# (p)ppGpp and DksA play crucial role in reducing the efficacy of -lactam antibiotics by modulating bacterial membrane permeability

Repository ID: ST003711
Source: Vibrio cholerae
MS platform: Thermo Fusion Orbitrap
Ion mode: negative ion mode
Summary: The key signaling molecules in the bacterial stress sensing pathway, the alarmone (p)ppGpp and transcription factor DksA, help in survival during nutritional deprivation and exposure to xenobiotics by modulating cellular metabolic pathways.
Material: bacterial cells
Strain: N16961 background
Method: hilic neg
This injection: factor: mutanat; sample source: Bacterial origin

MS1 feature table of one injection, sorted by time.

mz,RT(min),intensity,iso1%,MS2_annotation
132.8677,0.08,2.4e5,-,
134.8647,0.08,1.3e5,-,
134.8659,0.08,8.2e4,-,
160.8419,0.23,2.1e5,-,
162.8390,0.23,1.9e5,-,
164.8360,0.23,7.1e4,-,
132.9463,0.67,6.8e4,-,
116.9284,0.82,1.7e5,-,
666.0602,0.85,2.1e6,48,
664.0659,0.85,1.0e5,-,
197.8081,0.88,1.0e5,-,
413.1329,0.88,9.3e4,-,
339.2000,0.91,2.0e7,21,
265.1482,0.91,1.2e7,13,C12H26O4S [M-H]-
293.1795,0.91,4.8e6,15,C14H29O4S-
485.2827,0.91,2.1e6,28,
473.2827,0.91,1.4e6,29,C28H42O4P-
309.1745,0.91,1.1e6,15,
337.2059,0.91,5.0e5,17,
353.2004,0.91,4.9e5,17,
353.2156,0.91,3.9e5,20,
381.2318,0.91,2.0e5,18,
321.2110,0.91,1.7e5,18,C16H33O4S-
423.1616,0.91,1.4e5,21,
437.1771,0.91,1.1e5,-,
425.2581,0.91,7.8e4,24,
409.1458,0.91,7.5e4,16,
325.1845,0.94,1.6e7,20,C18H29O3S-
311.1689,0.94,7.1e6,18,C17H27O3S-
297.1531,0.94,1.6e6,17,C16H25O3S-
397.2266,0.94,1.9e5,18,
337.1846,0.94,1.0e5,20,
441.2527,0.94,7.5e4,-,
323.1692,0.94,6.1e4,-,
275.1688,0.97,3.2e5,15,C14H27O3S-
773.5337,0.97,1.8e5,46,PG 36:2; C42H79O10P [M-H]-
759.5184,0.97,9.3e4,47,PG 35:2; C41H77O10P [M-H]-
719.4867,1.00,1.1e7,41,PG 32:1; C38H73O10P [M-H]-
745.5024,1.00,4.9e6,45,PG 34:2; C40H75O10P [M-H]-
717.4716,1.00,4.1e6,42,PG 32:2; C38H71O10P [M-H]-
693.4714,1.00,1.3e6,37,
691.4557,1.00,9.4e5,39,PG 30:1; C36H69O10P [M-H]-
665.4404,1.00,1.0e5,40,
689.4404,1.00,9.1e4,45,
351.2905,1.03,4.2e5,24,C22H39O3-
323.2593,1.03,3.1e5,-,C20H35O3-
588.4382,1.03,2.3e5,-,
311.2957,1.03,1.5e5,-,
616.4696,1.03,1.0e5,-,
585.3290,1.03,9.4e4,-,
735.4826,1.03,7.0e4,40,
255.2330,1.06,2.9e7,17,C16H31O2-
283.2643,1.06,1.3e7,19,
281.2488,1.06,6.2e6,19,
112.9854,1.06,2.2e6,2,
443.2474,1.06,5.7e5,18,C23H39O6S-
488.2377,1.06,3.8e5,23,
269.2487,1.06,3.2e5,-,
68.9955,1.06,2.6e5,-,
279.2331,1.06,2.0e5,-,
295.2644,1.06,1.3e5,-,
433.2279,1.06,9.5e4,-,
381.2415,1.06,9.0e4,-,
239.1289,1.06,8.8e4,-,
301.2385,1.06,7.9e4,-,
227.2017,1.09,4.9e7,15,
374.2451,1.09,3.5e7,22,C21H32N3O3-
434.2660,1.09,3.3e7,25,
417.3223,1.09,2.2e7,25,C23H45O6-
253.2175,1.09,1.6e7,17,
420.2504,1.09,6.6e6,22,
393.2777,1.09,3.1e6,21,
403.3066,1.09,2.8e6,22,
602.4539,1.09,2.8e6,37,
365.2466,1.09,2.7e6,21,
410.2217,1.09,2.6e6,21,
585.5101,1.09,2.3e6,39,C35H69O6-
557.4786,1.09,2.2e6,35,
269.2124,1.09,1.4e6,-,
630.4855,1.09,1.1e6,40,
400.3069,1.09,1.0e6,22,
126.9048,1.09,9.4e5,-,
613.5415,1.09,7.8e5,36,
390.2400,1.09,7.5e5,20,
628.4696,1.09,6.1e5,43,
325.1788,1.09,6.0e5,-,
225.1862,1.09,5.0e5,-,
271.2280,1.09,4.3e5,16,
361.1874,1.09,4.3e5,-,
611.5257,1.09,4.1e5,-,
241.2174,1.09,3.6e5,14,
749.4976,1.09,3.5e5,-,
301.1662,1.09,3.5e5,-,
297.2436,1.09,3.5e5,20,
134.8945,1.09,3.3e5,-,
785.4745,1.09,3.2e5,47,
658.5168,1.09,3.1e5,-,
251.2019,1.09,2.4e5,-,
353.2100,1.09,2.2e5,-,
351.1945,1.09,2.0e5,-,
233.1547,1.09,1.8e5,-,
543.2965,1.09,1.7e5,28,
445.3535,1.09,1.7e5,27,
347.1715,1.09,1.6e5,-,
213.1861,1.09,1.4e5,-,
656.5011,1.09,1.3e5,-,
267.2331,1.09,1.2e5,-,
329.0470,1.09,1.1e5,-,
313.0787,1.09,1.0e5,-,
273.2074,1.09,9.6e4,-,
408.2065,1.09,9.2e4,-,
136.8915,1.09,9.1e4,-,
205.1598,1.09,8.4e4,-,
239.2019,1.09,8.0e4,-,
305.1889,1.09,7.1e4,-,
297.0473,1.09,7.0e4,-,
211.1340,1.09,6.6e4,-,
247.1706,1.09,6.3e4,-,
295.2280,1.09,6.2e4,-,
389.2910,1.12,3.0e7,23,
375.2751,1.12,3.4e6,21,
372.2758,1.12,1.3e6,20,
473.2180,1.12,1.2e6,28,
199.1704,1.12,9.0e5,-,
239.0597,1.12,7.0e5,-,
361.2598,1.12,5.9e5,-,C19H37O6-
197.1547,1.12,5.5e5,-,
293.1759,1.12,3.8e5,17,
137.0242,1.12,3.1e5,-,
241.1810,1.12,2.6e5,14,
809.5193,1.12,2.3e5,-,
311.1632,1.12,1.7e5,-,
299.2593,1.12,1.7e5,15,C18H35O3-
459.2024,1.12,1.7e5,-,
575.2862,1.12,1.5e5,30,
515.2651,1.12,1.4e5,-,
559.2914,1.12,1.3e5,-,
243.1967,1.12,1.1e5,-,
240.0593,1.12,9.0e4,-,
270.2076,1.15,3.1e6,17,
215.1653,1.15,2.9e5,-,C12H23O3-
223.0285,1.15,2.0e5,-,
171.1390,1.15,1.7e5,-,
306.1843,1.15,1.2e5,-,
463.3278,1.15,9.3e4,-,
395.3167,1.15,8.5e4,-,
179.0713,1.15,8.4e4,-,
152.0352,1.15,8.0e4,-,
529.2442,1.15,6.0e4,-,
165.0408,1.17,4.9e5,-,
151.0399,1.17,3.1e5,-,
437.2405,1.17,2.9e5,20,
157.1233,1.17,2.0e5,10,
213.1497,1.17,1.7e5,-,
233.0463,1.17,1.5e5,-,
225.0621,1.17,1.3e5,-,
489.2130,1.17,7.2e4,-,
267.1141,1.17,7.1e4,-,
483.2730,1.20,1.8e6,25,LPG 16:0; C22H45O9P [M-H]-
481.2574,1.20,1.2e6,25,LPG 16:1; C22H43O9P [M-H]-
509.2885,1.20,8.2e5,24,
129.0555,1.20,7.9e5,7,
121.0293,1.20,5.3e5,7,
788.5089,1.20,3.3e5,44,
253.1447,1.20,2.3e5,-,
144.0453,1.20,2.1e5,9,
814.5245,1.20,1.6e5,-,
197.8079,1.20,1.3e5,-,
110.9578,1.20,1.1e5,-,
195.8108,1.20,9.6e4,-,
163.0763,1.20,9.5e4,-,
135.9208,1.20,8.1e4,-,
445.1869,1.20,6.6e4,-,
199.8050,1.20,6.2e4,-,
209.1547,1.20,5.9e4,-,
786.4934,1.23,1.9e5,49,
146.0246,1.23,7.0e4,-,
455.2417,1.23,6.6e4,-,
187.1339,1.23,6.3e4,-,
285.1263,1.26,1.0e5,17,
688.4922,1.29,5.9e6,40,
686.4772,1.29,4.1e6,42,
714.5082,1.29,3.0e6,45,PE 34:2; C39H74NO8P [M-H]-
115.0399,1.29,2.7e5,-,
728.5238,1.29,1.1e5,43,
171.1026,1.29,9.0e4,-,
422.3278,1.32,2.1e6,28,
450.2629,1.32,1.6e6,23,LPE 16:1; C21H42NO7P [M-H]-
452.2784,1.32,1.3e6,23,LPE 16:0; C21H44NO7P [M-H]-
660.4615,1.32,1.2e6,37,
408.3121,1.32,1.0e6,27,
662.4773,1.32,9.9e5,37,PE 30:0; C35H70NO8P [M-H]-
478.2941,1.32,8.5e5,24,LPE 18:1; C23H46NO7P [M-H]-
450.3590,1.32,8.0e5,29,
436.3434,1.32,4.1e5,-,
394.2965,1.32,2.9e5,-,
658.4458,1.32,2.4e5,38,PE 30:2; C35H66NO8P [M-H]-
211.0104,1.32,1.9e5,-,
362.2468,1.32,1.8e5,16,
165.0556,1.32,1.8e5,-,C9H9O3-
405.3125,1.32,1.6e5,-,
424.2472,1.32,1.4e5,22,
131.0712,1.32,9.9e4,-,
632.4300,1.32,9.5e4,-,
634.4461,1.32,8.7e4,-,
229.0289,1.32,8.3e4,-,
242.1763,1.32,7.6e4,-,
702.4718,1.32,7.2e4,-,
391.2968,1.32,7.1e4,-,
149.0276,1.38,1.6e5,5,
384.2506,1.38,1.4e5,21,
398.2663,1.38,1.4e5,22,
600.3902,1.38,1.3e5,31,
117.0555,1.38,5.8e4,-,
374.2218,1.41,4.1e5,19,
487.3059,1.41,1.9e5,31,
285.1822,1.41,1.3e5,17,
271.1665,1.41,1.2e5,16,
217.0031,1.41,1.2e5,9,
261.1377,1.44,1.4e5,15,
127.0011,1.44,8.9e4,-,
356.1036,1.44,7.5e4,14,
80.9166,1.44,7.2e4,-,
142.9751,1.47,3.0e5,4,
158.9889,1.47,9.0e4,-,
134.0471,1.47,6.3e4,-,
141.0168,1.50,3.1e5,5,C4H4F3O2-
147.0661,1.50,2.7e5,7,C6H11O4-
78.9187,1.50,6.6e4,-,
118.9306,1.50,6.1e4,-,
125.0355,1.53,9.1e4,6,
128.9594,1.53,7.4e4,-,
255.8222,1.56,1.4e5,-,
257.8193,1.56,1.3e5,-,
116.9284,1.59,1.7e5,-,
197.8079,1.59,1.4e5,-,
332.6970,1.59,1.3e5,-,
195.8108,1.59,1.1e5,-,
316.7231,1.59,6.2e4,-,
153.8685,1.59,5.9e4,-,
134.8945,1.62,6.3e5,-,
160.8419,1.62,2.5e5,-,
162.8390,1.62,2.4e5,3,
332.0592,1.62,1.8e5,12,
258.7643,1.62,1.2e5,-,
162.8422,1.62,1.1e5,-,
184.8315,1.62,1.0e5,-,
182.8345,1.62,1.0e5,-,
334.6942,1.62,9.4e4,-,
256.7672,1.62,8.9e4,-,
260.7615,1.62,7.5e4,-,
170.9968,1.62,6.9e4,-,
330.6998,1.62,6.8e4,-,
293.0548,1.62,6.3e4,13,
136.8915,1.65,1.9e5,-,
220.9710,1.65,9.5e4,-,
135.8946,1.65,6.9e4,-,
309.0843,1.65,6.9e4,11,C12H13N4O6-
108.9018,1.68,9.5e5,-,
110.8988,1.71,6.3e5,-,
112.8959,1.71,1.1e5,-,
111.0198,1.77,9.4e5,5,
478.2942,2.06,1.4e5,29,LPE 18:1; C23H46NO7P [M-H]-
452.2785,2.12,2.5e5,21,LPE 16:0; C21H44NO7P [M-H]-
339.2001,2.12,1.1e5,20,
450.2629,2.15,1.9e5,25,LPE 16:1; C21H42NO7P [M-H]-
325.1845,2.15,9.6e4,18,
499.6565,2.21,7.4e4,-,
719.4875,2.30,1.5e5,43,PG 32:1; C38H73O10P [M-H]-
449.1739,2.30,1.2e5,30,
745.5029,2.30,7.2e4,36,PG 34:2; C40H75O10P [M-H]-
410.2218,2.33,9.1e5,23,
434.2663,2.33,1.1e5,-,
374.2451,2.33,1.0e5,-,
324.0952,2.33,6.7e4,-,
836.5087,2.39,6.2e4,158,
134.0471,2.42,8.4e4,-,C5H4N5-
257.0435,2.45,2.0e5,9,
360.0718,2.48,8.8e4,-,C12H15ClN5O6-
980.0145,2.48,5.9e4,-,
135.0311,2.51,5.8e5,-,C5H3N4O-
696.6644,2.51,6.9e4,-,
279.0391,2.54,1.4e5,10,
171.0078,2.54,7.4e4,-,
140.9757,2.57,7.2e5,-,
142.9728,2.57,7.0e5,-,
195.9761,2.57,3.6e5,-,
87.9724,2.57,3.1e5,-,
193.9791,2.57,2.8e5,-,
125.9462,2.57,2.4e5,-,
123.9491,2.57,2.3e5,-,
144.9698,2.57,2.3e5,-,
197.9732,2.57,1.9e5,-,
329.4829,2.57,1.2e5,-,
330.4814,2.57,1.1e5,-,
462.9896,2.57,1.1e5,39,
328.4844,2.57,1.1e5,-,
301.9828,2.57,9.6e4,-,
409.9864,2.57,9.1e4,-,
356.9831,2.57,8.9e4,-,
108.9196,2.57,8.5e4,-,
303.9798,2.57,7.6e4,-,
354.9861,2.57,7.5e4,-,
127.9432,2.57,7.5e4,-,
498.3251,2.57,7.1e4,-,
407.9893,2.57,6.3e4,-,
460.9926,2.57,6.2e4,-,
836.0095,2.60,1.4e5,-,
838.0065,2.65,2.0e5,48,
302.0663,2.65,1.7e5,12,
944.0131,2.65,7.1e4,-,
70.9459,2.71,7.2e5,-,
72.9429,2.71,6.0e5,-,
80.9747,2.71,3.3e5,-,
89.9695,2.71,2.1e5,-,
94.9903,2.71,1.6e5,-,
82.9717,2.71,1.5e5,-,
74.9400,2.71,1.2e5,-,
695.3330,2.71,1.0e5,-,
837.3409,2.71,1.0e5,-,
838.6722,2.71,9.1e4,-,
106.9226,2.71,8.8e4,-,
694.0017,2.71,8.8e4,-,
498.9908,2.71,8.4e4,-,
837.5074,2.71,8.4e4,-,
693.3360,2.71,7.9e4,23,
248.9795,2.71,7.5e4,-,
464.9866,2.71,7.2e4,30,
96.9874,2.71,6.7e4,-,
839.3378,2.71,6.6e4,-,
218.9409,2.71,6.0e4,-,
117.0192,2.74,9.1e5,4,
112.9854,2.74,1.5e5,-,
131.0348,2.74,1.3e5,-,
694.6674,2.74,1.1e5,-,
695.9987,2.74,8.3e4,-,
101.0242,2.77,1.6e5,-,C4H5O3-
836.6751,2.77,9.6e4,-,
838.5059,2.80,7.4e4,-,
122.0246,2.89,3.4e6,6,C6H4NO2-
145.0505,2.89,4.9e5,6,C6H9O4-
133.0505,2.89,2.7e5,6,
116.0351,2.89,2.0e5,-,C4H6NO3-
196.9986,2.89,1.7e5,-,
128.0352,2.89,1.6e5,5,
102.0195,2.89,1.4e5,-,
105.0192,2.89,9.1e4,-,C3H5O4-
73.0293,2.89,8.7e4,-,
144.0301,2.89,8.2e4,-,
158.0822,2.89,7.4e4,-,
190.0179,2.89,6.9e4,-,
129.0192,2.89,6.8e4,-,
203.0496,2.89,6.0e4,-,
125.0009,2.89,5.9e4,-,
159.0662,2.89,5.9e4,-,
115.0035,2.89,5.9e4,-,
89.0242,2.92,2.0e6,3,
155.0097,2.92,1.2e6,6,C5H3N2O4-
111.0198,2.92,1.1e6,4,
189.0339,2.92,2.8e5,-,C6H9N2O3S-
75.0086,2.92,1.8e5,-,
88.0038,2.92,1.2e5,-,
129.0556,2.92,7.9e4,-,
142.0508,2.92,7.0e4,-,
98.0246,2.92,6.9e4,-,
257.1145,2.92,6.5e4,-,
227.1038,2.95,2.0e5,-,
719.4875,2.95,1.2e5,45,PG 32:1; C38H73O10P [M-H]-
325.1845,2.95,8.2e4,-,
329.1105,2.95,7.5e4,-,
311.1688,2.95,7.0e4,-,
162.0420,2.95,5.9e4,-,
134.8945,2.98,4.9e5,-,
136.8916,2.98,1.5e5,-,
162.8423,2.98,1.3e5,-,
164.8394,2.98,1.2e5,-,
182.8345,2.98,1.2e5,-,
184.8315,2.98,1.1e5,-,
231.0446,2.98,1.1e5,-,
220.9711,2.98,9.9e4,-,
146.0125,2.98,9.1e4,-,
87.0086,2.98,6.5e4,-,
274.0934,3.04,2.4e6,12,C11H16NO7-
310.0701,3.04,4.1e5,12,C11H17ClNO7-
253.2175,3.04,2.3e5,18,
337.0890,3.04,1.0e5,-,
255.2331,3.07,7.1e5,17,C16H31O2-
227.2017,3.07,3.1e5,16,
283.2644,3.07,2.9e5,-,
110.0358,3.07,2.3e5,4,
202.0721,3.07,2.3e5,-,
94.9249,3.07,1.5e5,-,
334.6942,3.07,1.3e5,-,
408.6269,3.07,7.1e4,-,
92.9278,3.10,2.3e5,-,
116.9284,3.10,1.7e5,-,
256.7672,3.10,1.2e5,-,
121.0293,3.10,9.0e4,-,
336.6915,3.10,5.9e4,-,
332.6970,3.13,1.7e5,-,
